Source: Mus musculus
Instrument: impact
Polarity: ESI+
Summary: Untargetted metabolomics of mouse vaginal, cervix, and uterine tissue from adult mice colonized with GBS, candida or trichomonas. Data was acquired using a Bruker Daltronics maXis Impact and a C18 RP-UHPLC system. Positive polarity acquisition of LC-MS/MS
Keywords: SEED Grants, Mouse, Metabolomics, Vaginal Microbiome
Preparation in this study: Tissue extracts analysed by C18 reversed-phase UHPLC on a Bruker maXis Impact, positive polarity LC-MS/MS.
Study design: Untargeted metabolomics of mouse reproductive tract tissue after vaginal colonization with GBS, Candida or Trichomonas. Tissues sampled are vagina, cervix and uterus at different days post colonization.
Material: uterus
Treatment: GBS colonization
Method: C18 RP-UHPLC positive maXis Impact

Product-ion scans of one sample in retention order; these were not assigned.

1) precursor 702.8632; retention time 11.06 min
<msms>
  <Peak mz="226.950" intensity="1000"/>
  <Peak mz="158.964" intensity="203"/>
  <Peak mz="362.927" intensity="135"/>
  <Peak mz="90.976" intensity="84"/>
  <Peak mz="294.939" intensity="50"/>
  <Peak mz="430.912" intensity="46"/>
  <Peak mz="227.953" intensity="33"/>
  <Peak mz="265.964" intensity="27"/>
  <Peak mz="129.985" intensity="13"/>
  <Peak mz="228.956" intensity="12"/>
</msms>

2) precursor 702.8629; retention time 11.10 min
<msms>
  <Peak mz="226.951" intensity="1000"/>
  <Peak mz="158.964" intensity="257"/>
  <Peak mz="362.928" intensity="133"/>
  <Peak mz="430.913" intensity="83"/>
  <Peak mz="90.977" intensity="62"/>
  <Peak mz="227.955" intensity="54"/>
  <Peak mz="294.939" intensity="53"/>
  <Peak mz="265.960" intensity="47"/>
  <Peak mz="129.987" intensity="19"/>
  <Peak mz="682.474" intensity="18"/>
  <Peak mz="682.129" intensity="18"/>
</msms>

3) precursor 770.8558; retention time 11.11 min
<msms>
  <Peak mz="226.951" intensity="1000"/>
  <Peak mz="362.925" intensity="180"/>
  <Peak mz="158.965" intensity="129"/>
  <Peak mz="430.912" intensity="123"/>
  <Peak mz="294.938" intensity="92"/>
  <Peak mz="90.976" intensity="44"/>
  <Peak mz="498.902" intensity="26"/>
  <Peak mz="265.964" intensity="25"/>
  <Peak mz="431.914" intensity="24"/>
  <Peak mz="228.952" intensity="16"/>
  <Peak mz="629.556" intensity="16"/>
  <Peak mz="197.979" intensity="14"/>
</msms>

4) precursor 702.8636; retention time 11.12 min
<msms>
  <Peak mz="226.951" intensity="1000"/>
  <Peak mz="158.964" intensity="228"/>
  <Peak mz="362.926" intensity="118"/>
  <Peak mz="90.977" intensity="74"/>
  <Peak mz="227.956" intensity="53"/>
  <Peak mz="294.938" intensity="50"/>
  <Peak mz="430.913" intensity="42"/>
  <Peak mz="197.977" intensity="15"/>
  <Peak mz="265.961" intensity="12"/>
</msms>

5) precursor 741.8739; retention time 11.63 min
<msms>
  <Peak mz="226.951" intensity="1000"/>
  <Peak mz="265.963" intensity="864"/>
  <Peak mz="129.988" intensity="243"/>
  <Peak mz="158.964" intensity="197"/>
  <Peak mz="401.937" intensity="193"/>
  <Peak mz="362.926" intensity="163"/>
  <Peak mz="197.976" intensity="115"/>
  <Peak mz="90.978" intensity="98"/>
  <Peak mz="294.940" intensity="45"/>
  <Peak mz="556.806" intensity="45"/>
</msms>

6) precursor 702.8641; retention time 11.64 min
<msms>
  <Peak mz="226.951" intensity="1000"/>
  <Peak mz="158.964" intensity="288"/>
  <Peak mz="362.926" intensity="107"/>
  <Peak mz="294.939" intensity="75"/>
  <Peak mz="90.976" intensity="73"/>
  <Peak mz="430.912" intensity="60"/>
  <Peak mz="227.954" intensity="39"/>
  <Peak mz="265.962" intensity="25"/>
  <Peak mz="159.966" intensity="11"/>
</msms>

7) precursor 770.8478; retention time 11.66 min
<msms>
  <Peak mz="226.951" intensity="1000"/>
  <Peak mz="362.926" intensity="291"/>
  <Peak mz="158.964" intensity="246"/>
  <Peak mz="430.913" intensity="140"/>
  <Peak mz="294.939" intensity="69"/>
  <Peak mz="265.962" intensity="50"/>
  <Peak mz="227.954" intensity="41"/>
  <Peak mz="498.898" intensity="40"/>
  <Peak mz="90.976" intensity="31"/>
  <Peak mz="363.927" intensity="30"/>
  <Peak mz="750.526" intensity="13"/>
  <Peak mz="431.916" intensity="13"/>
</msms>

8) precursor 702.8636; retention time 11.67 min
<msms>
  <Peak mz="226.951" intensity="1000"/>
  <Peak mz="158.964" intensity="210"/>
  <Peak mz="362.925" intensity="118"/>
  <Peak mz="90.977" intensity="82"/>
  <Peak mz="430.912" intensity="52"/>
  <Peak mz="227.954" intensity="45"/>
  <Peak mz="294.941" intensity="44"/>
  <Peak mz="265.962" intensity="32"/>
  <Peak mz="129.989" intensity="16"/>
  <Peak mz="197.974" intensity="11"/>
  <Peak mz="363.938" intensity="11"/>
  <Peak mz="159.968" intensity="10"/>
</msms>

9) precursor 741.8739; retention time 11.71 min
<msms>
  <Peak mz="265.962" intensity="1000"/>
  <Peak mz="226.951" intensity="746"/>
  <Peak mz="158.965" intensity="267"/>
  <Peak mz="129.989" intensity="181"/>
  <Peak mz="401.937" intensity="164"/>
  <Peak mz="197.976" intensity="130"/>
  <Peak mz="90.976" intensity="95"/>
  <Peak mz="362.924" intensity="80"/>
  <Peak mz="469.930" intensity="65"/>
  <Peak mz="294.941" intensity="56"/>
  <Peak mz="333.945" intensity="55"/>
  <Peak mz="267.964" intensity="54"/>
  <Peak mz="266.958" intensity="52"/>
</msms>

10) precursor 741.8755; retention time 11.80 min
<msms>
  <Peak mz="226.951" intensity="1000"/>
  <Peak mz="265.961" intensity="870"/>
  <Peak mz="158.964" intensity="200"/>
  <Peak mz="129.989" intensity="192"/>
  <Peak mz="362.928" intensity="149"/>
  <Peak mz="401.929" intensity="149"/>
  <Peak mz="197.973" intensity="93"/>
  <Peak mz="333.952" intensity="85"/>
  <Peak mz="469.927" intensity="80"/>
  <Peak mz="266.970" intensity="76"/>
  <Peak mz="430.915" intensity="73"/>
  <Peak mz="227.953" intensity="57"/>
  <Peak mz="200.954" intensity="55"/>
  <Peak mz="90.975" intensity="54"/>
  <Peak mz="599.514" intensity="48"/>
</msms>

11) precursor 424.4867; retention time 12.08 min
<msms>
  <Peak mz="424.489" intensity="1000"/>
  <Peak mz="240.919" intensity="166"/>
  <Peak mz="222.908" intensity="99"/>
</msms>

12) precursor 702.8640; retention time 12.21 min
<msms>
  <Peak mz="226.951" intensity="1000"/>
  <Peak mz="158.964" intensity="226"/>
  <Peak mz="362.926" intensity="161"/>
  <Peak mz="90.977" intensity="86"/>
  <Peak mz="294.937" intensity="53"/>
  <Peak mz="430.915" intensity="52"/>
  <Peak mz="227.955" intensity="28"/>
  <Peak mz="184.074" intensity="26"/>
  <Peak mz="339.288" intensity="18"/>
  <Peak mz="228.957" intensity="11"/>
  <Peak mz="363.928" intensity="11"/>
</msms>

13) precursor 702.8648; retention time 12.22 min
<msms>
  <Peak mz="226.951" intensity="1000"/>
  <Peak mz="158.964" intensity="295"/>
  <Peak mz="90.978" intensity="119"/>
  <Peak mz="362.928" intensity="101"/>
  <Peak mz="184.074" intensity="74"/>
  <Peak mz="288.922" intensity="74"/>
  <Peak mz="220.934" intensity="51"/>
  <Peak mz="339.288" intensity="41"/>
  <Peak mz="227.956" intensity="40"/>
  <Peak mz="430.915" intensity="40"/>
  <Peak mz="294.938" intensity="25"/>
  <Peak mz="228.958" intensity="18"/>
  <Peak mz="216.923" intensity="17"/>
  <Peak mz="292.912" intensity="15"/>
  <Peak mz="313.268" intensity="14"/>
  <Peak mz="158.931" intensity="14"/>
  <Peak mz="185.077" intensity="13"/>
  <Peak mz="418.881" intensity="13"/>
  <Peak mz="304.892" intensity="12"/>
  <Peak mz="340.285" intensity="12"/>
  <Peak mz="350.889" intensity="11"/>
</msms>
